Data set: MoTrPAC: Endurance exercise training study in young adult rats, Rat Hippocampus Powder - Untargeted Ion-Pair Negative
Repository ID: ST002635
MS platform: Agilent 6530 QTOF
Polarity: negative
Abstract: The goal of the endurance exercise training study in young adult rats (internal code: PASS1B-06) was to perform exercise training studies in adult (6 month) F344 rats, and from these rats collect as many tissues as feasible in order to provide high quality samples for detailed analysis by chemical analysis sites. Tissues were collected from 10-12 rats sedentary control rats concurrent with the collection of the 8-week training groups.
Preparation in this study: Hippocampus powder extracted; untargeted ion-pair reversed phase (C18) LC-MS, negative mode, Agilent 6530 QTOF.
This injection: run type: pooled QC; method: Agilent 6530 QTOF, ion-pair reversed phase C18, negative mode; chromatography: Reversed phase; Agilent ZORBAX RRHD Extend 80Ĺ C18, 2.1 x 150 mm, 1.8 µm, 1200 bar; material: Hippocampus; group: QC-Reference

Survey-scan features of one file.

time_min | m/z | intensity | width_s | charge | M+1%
1.09 | 993.493 | 3.1e3 | 8 | - | -
1.09 | 959.975 | 3.1e3 | 5 | 2 | 59
1.09 | 936.017 | 3.1e3 | 8 | 2 | 61
1.09 | 1100.520 | 3.0e3 | 8 | - | -
1.09 | 958.910 | 2.9e3 | 7 | - | -
1.09 | 1042.481 | 2.9e3 | 7 | - | -
1.09 | 516.949 | 2.7e3 | 10 | - | -
1.09 | 719.115 | 2.7e3 | 8 | - | -
1.09 | 1079.070 | 2.6e3 | 5 | - | -
1.09 | 915.066 | 2.6e3 | 8 | - | -
1.09 | 637.110 | 2.6e3 | 8 | - | -
1.09 | 653.085 | 2.5e3 | 9 | - | -
1.09 | 1117.495 | 2.5e3 | 9 | - | -
1.09 | 1001.483 | 2.5e3 | 4 | 2 | 101
1.09 | 1180.965 | 2.5e3 | 9 | 2 | 80
1.09 | 1098.957 | 2.4e3 | 4 | - | -
1.09 | 1052.023 | 2.3e3 | 8 | - | -
1.09 | 1091.468 | 2.3e3 | 5 | - | -
1.11 | 860.932 | 1.2e4 | 8 | 1 | 23
1.11 | 320.996 | 6.7e3 | 10 | - | -
1.11 | 1033.992 | 6.5e3 | 8 | 2 | 77
1.11 | 951.990 | 3.2e3 | 8 | - | -
1.11 | 899.093 | 2.9e3 | 8 | - | -
1.11 | 981.093 | 2.8e3 | 8 | - | -
1.11 | 801.118 | 2.7e3 | 8 | - | -
1.11 | 1139.953 | 2.5e3 | 8 | 2 | 78
1.11 | 944.987 | 2.3e3 | 10 | - | -
1.14 | 715.034 | 1.4e5 | 12 | 1 | 20
1.14 | 633.032 | 1.3e5 | 12 | 1 | 17
1.14 | 551.029 | 1.2e5 | 12 | - | -
1.14 | 797.037 | 1.0e5 | 12 | 1 | 25
1.14 | 879.039 | 7.7e4 | 12 | 1 | 26
1.14 | 961.041 | 5.5e4 | 12 | 1 | 29
1.14 | 1043.043 | 3.8e4 | 12 | - | -
1.14 | 650.009 | 2.7e4 | 12 | 1 | 64
1.14 | 1125.045 | 2.5e4 | 12 | 1 | 39
1.14 | 487.001 | 5.4e3 | 12 | - | -
1.14 | 1051.029 | 3.6e3 | 8 | - | -
1.14 | 471.031 | 2.7e3 | 12 | - | -
1.14 | 404.002 | 2.6e3 | 9 | - | -
1.16 | 1101.004 | 1.4e4 | 4 | 1 | 39
1.16 | 1183.008 | 1.1e4 | 4 | 1 | 46
1.16 | 1116.988 | 1.1e4 | 8 | 1 | 45
1.16 | 1003.028 | 9.8e3 | 4 | - | -
1.16 | 1132.958 | 7.7e3 | 12 | - | -
1.16 | 857.010 | 4.7e3 | 4 | - | -
1.16 | 701.017 | 4.1e3 | 4 | - | -
1.16 | 1129.002 | 3.5e3 | 4 | - | -
1.16 | 865.022 | 3.2e3 | 6 | - | -
1.16 | 783.018 | 3.1e3 | 4 | - | -
1.16 | 1170.004 | 2.7e3 | 8 | 1 | 104
1.16 | 825.065 | 2.7e3 | 4 | - | -
1.16 | 661.061 | 2.7e3 | 5 | - | -
1.16 | 986.976 | 2.5e3 | 12 | - | -
1.16 | 595.032 | 2.5e3 | 4 | - | -
1.16 | 1087.043 | 2.5e3 | 5 | - | -
1.18 | 854.997 | 2.2e4 | 4 | - | -
1.18 | 772.995 | 2.2e4 | 4 | - | -
1.18 | 937.000 | 1.9e4 | 4 | 1 | 30
1.18 | 690.992 | 1.8e4 | 4 | - | -
1.18 | 1019.002 | 1.8e4 | 4 | - | -
1.18 | 757.021 | 1.7e4 | 4 | - | -
1.18 | 870.970 | 1.6e4 | 4 | 1 | 15
1.18 | 839.024 | 1.5e4 | 5 | 1 | 23
1.18 | 1034.977 | 1.5e4 | 4 | 1 | 20
1.18 | 952.973 | 1.5e4 | 4 | 1 | 20
1.18 | 675.019 | 1.4e4 | 4 | - | -
1.18 | 593.017 | 1.3e4 | 4 | - | -
1.18 | 788.969 | 1.2e4 | 4 | - | -
1.18 | 921.025 | 1.2e4 | 4 | - | -
1.18 | 608.990 | 1.1e4 | 4 | - | -
1.18 | 706.967 | 9.5e3 | 3 | - | -
1.18 | 1085.029 | 9.2e3 | 4 | - | -
1.18 | 511.015 | 8.1e3 | 4 | - | -
1.18 | 526.988 | 6.2e3 | 4 | - | -
1.18 | 886.945 | 5.2e3 | 4 | - | -
1.18 | 804.942 | 5.0e3 | 4 | - | -
1.18 | 759.035 | 4.3e3 | 4 | - | -
1.18 | 1185.980 | 3.9e3 | 4 | - | -
1.18 | 619.016 | 3.6e3 | 4 | - | -
1.18 | 988.970 | 3.4e3 | 4 | - | -
1.18 | 642.987 | 3.3e3 | 5 | - | -
1.18 | 1066.923 | 3.0e3 | 4 | - | -
1.18 | 743.064 | 3.0e3 | 4 | - | -
1.18 | 1176.971 | 3.0e3 | 7 | - | -
1.18 | 552.989 | 3.0e3 | 3 | - | -
1.18 | 740.963 | 3.0e3 | 5 | - | -
1.18 | 1051.958 | 2.9e3 | 4 | - | -
1.18 | 1046.999 | 2.7e3 | 4 | 1 | 36
1.18 | 1152.972 | 2.7e3 | 7 | - | -
1.18 | 972.992 | 2.6e3 | 10 | - | -
1.24 | 638.212 | 3.2e3 | 4 | 1 | 32
1.24 | 402.165 | 3.0e3 | 6 | - | -
1.24 | 778.136 | 2.3e3 | 6 | - | -
1.24 | 653.121 | 2.3e3 | 4 | - | -
1.26 | 381.110 | 2.0e4 | 6 | 1 | 15
1.26 | 756.155 | 1.5e4 | 4 | - | -
1.26 | 631.139 | 1.4e4 | 5 | 1 | 20
1.26 | 749.081 | 1.3e4 | 4 | 1 | 26
1.26 | 624.066 | 1.2e4 | 5 | 1 | 15
